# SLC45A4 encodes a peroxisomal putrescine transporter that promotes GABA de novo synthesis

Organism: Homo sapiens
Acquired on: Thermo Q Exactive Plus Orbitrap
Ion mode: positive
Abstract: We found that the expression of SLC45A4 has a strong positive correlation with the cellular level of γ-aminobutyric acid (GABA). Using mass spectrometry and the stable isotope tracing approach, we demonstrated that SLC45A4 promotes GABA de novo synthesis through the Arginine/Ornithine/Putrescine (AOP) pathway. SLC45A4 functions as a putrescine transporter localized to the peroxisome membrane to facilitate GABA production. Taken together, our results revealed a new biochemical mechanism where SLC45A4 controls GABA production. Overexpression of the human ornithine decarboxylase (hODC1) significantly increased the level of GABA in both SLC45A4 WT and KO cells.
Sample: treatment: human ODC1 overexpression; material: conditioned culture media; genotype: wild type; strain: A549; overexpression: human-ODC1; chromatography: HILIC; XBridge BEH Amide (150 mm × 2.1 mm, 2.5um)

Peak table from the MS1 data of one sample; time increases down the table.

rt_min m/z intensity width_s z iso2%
9.72 386.239 3.8e4 4 - -
9.73 203.151 4.2e4 9 - -
9.73 402.117 3.8e4 45 - -
9.73 271.079 4.9e4 62 - -
9.73 274.959 3.9e4 13 - -
9.74 207.159 5.4e4 551 - -
9.74 197.128 4.0e4 17 - -
9.74 301.056 3.9e4 7 - -
9.75 179.128 4.0e4 8 - -
9.75 200.201 3.8e4 17 - -
9.76 89.048 4.3e4 81 - -
9.76 230.079 1.4e5 551 - -
9.76 157.080 5.0e4 76 - -
9.76 310.222 3.9e4 6 - -
9.77 264.253 4.6e4 131 - -
9.77 181.134 4.5e4 73 - -
9.77 284.185 4.0e4 5 - -
9.80 380.255 3.8e4 20 - -
9.80 120.102 3.8e4 12 - -
9.81 239.089 8.0e4 370 - -
9.82 200.005 4.4e4 57 - -
9.82 213.160 4.4e4 116 - -
9.82 198.113 5.0e4 101 - -
9.82 248.170 3.7e4 6 - -
9.84 183.113 4.2e4 9 - -
9.84 310.222 3.9e4 13 - -
9.85 365.136 2.0e5 312 - -
9.86 172.058 6.6e4 218 - -
9.86 209.078 4.6e4 53 - -
9.87 184.889 6.6e4 80 - -
9.87 185.165 4.1e4 74 - -
9.87 267.120 3.8e4 24 - -
9.89 98.061 3.9e4 29 - -
9.91 227.068 1.2e5 214 - -
9.91 393.298 5.5e4 335 - -
9.91 247.227 4.7e4 146 - -
9.91 214.984 4.6e4 56 - -
9.95 564.360 4.1e4 14 - -
9.95 235.154 3.9e4 14 - -
9.96 249.050 1.4e5 219 - -
9.97 227.176 4.1e4 24 - -
9.98 128.107 3.8e4 4 - -
9.99 337.105 2.1e5 344 1 -
9.99 233.079 8.7e4 348 - -
10.03 230.989 1.1e5 63 - -
10.04 98.061 4.0e4 37 - -
10.06 203.934 5.9e4 73 - -
10.09 256.154 3.8e4 6 - -
10.10 256.264 4.1e4 3 - -
10.10 584.357 4.0e4 19 - -
10.11 205.143 4.2e4 39 - -
10.12 220.044 3.9e4 48 - -
10.16 241.031 1.7e5 38 - -
10.16 195.155 1.0e5 20 - -
10.16 263.013 5.8e4 35 - -
10.16 650.396 3.8e4 13 - -
10.16 111.017 3.9e4 11 - -
10.17 564.360 3.7e4 2 - -
10.21 138.066 3.8e4 30 - -
10.24 163.983 4.6e4 55 - -
10.24 205.143 4.3e4 36 - -
10.28 182.978 1.8e5 345 - -
10.28 301.056 4.2e4 54 - -
10.33 107.967 8.0e4 213 - -
10.37 299.110 1.2e5 227 - -
10.37 264.060 7.6e4 222 - -
10.37 208.935 4.4e4 55 - -
10.37 197.128 4.0e4 42 - -
10.38 186.995 4.5e4 55 - -
10.43 224.164 3.8e4 12 - -
10.44 232.023 6.8e4 211 - -
10.48 247.034 9.5e4 98 - -
10.50 133.983 3.8e4 30 - -
10.55 183.113 3.8e4 3 - -
10.57 267.120 3.8e4 13 - -
10.60 540.330 4.0e4 3 - -
10.60 150.113 3.8e4 12 - -
10.61 115.123 4.3e4 79 - -
10.63 241.050 3.9e4 48 - -
10.66 117.066 3.9e4 12 - -
10.68 584.356 4.6e4 35 - -
10.68 298.150 4.1e4 23 - -
10.69 481.317 4.8e4 49 - -
10.70 220.044 4.1e4 3 - -
10.70 540.330 4.7e4 4 - -
10.70 301.088 4.5e4 14 - -
10.71 335.181 5.3e4 184 - -
10.71 84.056 3.9e4 3 - -
10.72 181.216 6.9e4 7 - -
10.74 98.061 3.9e4 12 - -
10.75 309.217 3.9e4 36 - -
10.75 146.165 4.9e4 42 - -
10.76 160.062 4.6e4 199 - -
10.76 140.057 4.0e4 6 - -
10.77 259.116 5.8e4 67 - -
10.77 328.212 4.1e4 9 - -
10.77 256.264 3.8e4 4 - -
10.78 183.143 1.3e5 29 - -
10.78 224.186 4.8e4 358 - -
10.78 112.112 4.1e4 81 - -
